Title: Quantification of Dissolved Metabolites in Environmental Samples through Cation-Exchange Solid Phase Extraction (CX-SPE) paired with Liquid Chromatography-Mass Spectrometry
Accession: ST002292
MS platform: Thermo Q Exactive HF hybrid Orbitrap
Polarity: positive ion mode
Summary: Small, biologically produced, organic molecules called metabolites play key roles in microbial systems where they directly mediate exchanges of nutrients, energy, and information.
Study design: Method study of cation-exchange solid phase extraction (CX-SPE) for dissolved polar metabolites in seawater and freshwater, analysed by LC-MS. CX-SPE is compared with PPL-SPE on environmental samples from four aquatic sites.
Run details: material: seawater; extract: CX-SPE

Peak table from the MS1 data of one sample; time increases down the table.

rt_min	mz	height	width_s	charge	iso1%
9.30	191.054	1.2e5	21	-	-
9.30	334.203	7.5e4	9	-	-
9.30	409.950	4.8e4	12	-	-
9.30	532.440	1.9e4	13	-	-
9.30	402.142	1.9e4	9	-	-
9.30	261.145	1.8e4	25	-	-
9.30	424.124	1.8e4	11	-	-
9.30	147.022	1.6e4	6	-	-
9.32	152.046	1.2e5	14	-	-
9.32	76.103	8.5e4	10	-	-
9.32	373.095	4.3e4	9	-	-
9.32	431.149	3.3e4	10	-	-
9.32	75.097	2.6e4	7	-	-
9.32	201.092	2.5e4	7	-	-
9.32	124.112	2.2e4	18	-	-
9.32	232.137	1.8e4	9	-	-
9.35	133.062	3.6e4	47	-	-
9.35	158.081	3.0e4	34	-	-
9.35	464.993	2.7e4	9	-	-
9.35	120.096	2.5e4	8	-	-
9.35	188.128	2.1e4	12	-	-
9.35	313.996	1.9e4	20	-	-
9.35	355.935	1.8e4	11	-	-
9.35	150.113	1.8e4	14	-	-
9.35	608.668	1.7e4	7	-	-
9.37	227.230	2.0e4	9	-	-
9.39	336.326	2.0e4	18	-	-
9.39	131.126	1.7e4	10	-	-
9.40	135.044	2.6e4	36	-	-
9.40	452.322	1.8e4	7	-	-
9.40	315.301	1.8e4	8	-	-
9.40	201.088	1.7e4	13	-	-
9.42	251.055	6.0e4	78	-	-
9.42	167.154	3.1e4	35	-	-
9.42	245.079	2.5e4	10	-	-
9.42	140.057	2.5e4	33	-	-
9.42	475.705	2.3e4	12	-	-
9.42	224.100	2.1e4	47	-	-
9.42	421.173	2.1e4	6	-	-
9.42	186.222	2.0e4	15	-	-
9.42	281.150	1.7e4	13	-	-
9.43	340.620	2.9e4	10	-	-
9.43	448.165	2.6e4	32	-	-
9.43	96.058	1.8e4	11	-	-
9.43	93.034	1.7e4	14	-	-
9.45	467.147	7.6e4	46	-	-
9.45	445.667	4.9e4	33	-	-
9.45	245.186	4.5e4	11	-	-
9.45	492.324	2.8e4	99	-	-
9.45	145.986	2.6e4	7	-	-
9.45	198.149	2.1e4	29	-	-
9.45	411.261	2.0e4	7	-	-
9.45	275.104	1.7e4	6	-	-
9.45	496.221	1.7e4	4	-	-
9.45	153.074	1.7e4	13	-	-
9.46	147.077	2.5e4	18	-	-
9.46	448.194	2.1e4	42	-	-
9.46	302.306	2.0e4	36	-	-
9.48	461.139	9.9e4	33	1	25
9.48	232.062	2.6e4	7	-	-
9.48	329.058	2.0e4	7	-	-
9.49	340.123	5.2e4	32	-	-
9.51	143.082	1.4e5	12	-	-
9.51	139.087	1.3e5	6	-	-
9.51	175.098	1.3e5	4	-	-
9.51	100.051	1.3e5	6	-	-
9.51	143.118	1.3e5	5	-	-
9.51	152.082	1.3e5	7	-	-
9.51	148.087	1.3e5	6	-	-
9.51	177.114	1.2e5	6	-	-
9.51	146.093	1.2e5	6	-	-
9.51	80.050	1.2e5	339	-	-
9.51	138.066	1.2e5	7	-	-
9.51	134.072	1.2e5	6	-	-
9.51	153.077	1.2e5	4	-	-
9.51	184.108	1.1e5	7	-	-
9.51	108.056	1.1e5	5	-	-
9.51	157.097	1.1e5	8	-	-
9.51	232.120	1.1e5	8	-	-
9.51	189.114	1.1e5	5	-	-
9.51	139.123	1.1e5	7	-	-
9.51	217.120	1.0e5	6	-	-
9.51	123.092	1.0e5	7	-	-
9.51	180.113	9.9e4	3	-	-
9.51	204.125	9.6e4	7	-	-
9.51	176.093	9.4e4	6	-	-
9.51	144.102	9.4e4	14	-	-
9.51	229.119	9.2e4	4	-	-
9.51	166.975	8.5e4	198	-	-
9.51	123.056	8.5e4	10	-	-
9.51	412.390	7.9e4	10	-	-
9.51	160.108	7.8e4	6	-	-
9.51	138.055	7.7e4	6	-	-
9.51	107.061	7.7e4	8	-	-
9.51	226.122	7.6e4	11	-	-
9.51	178.123	7.6e4	41	-	-
9.51	155.082	7.2e4	5	-	-
9.51	120.056	7.0e4	7	-	-
9.51	76.076	6.9e4	7	-	-
9.51	144.077	6.9e4	9	-	-
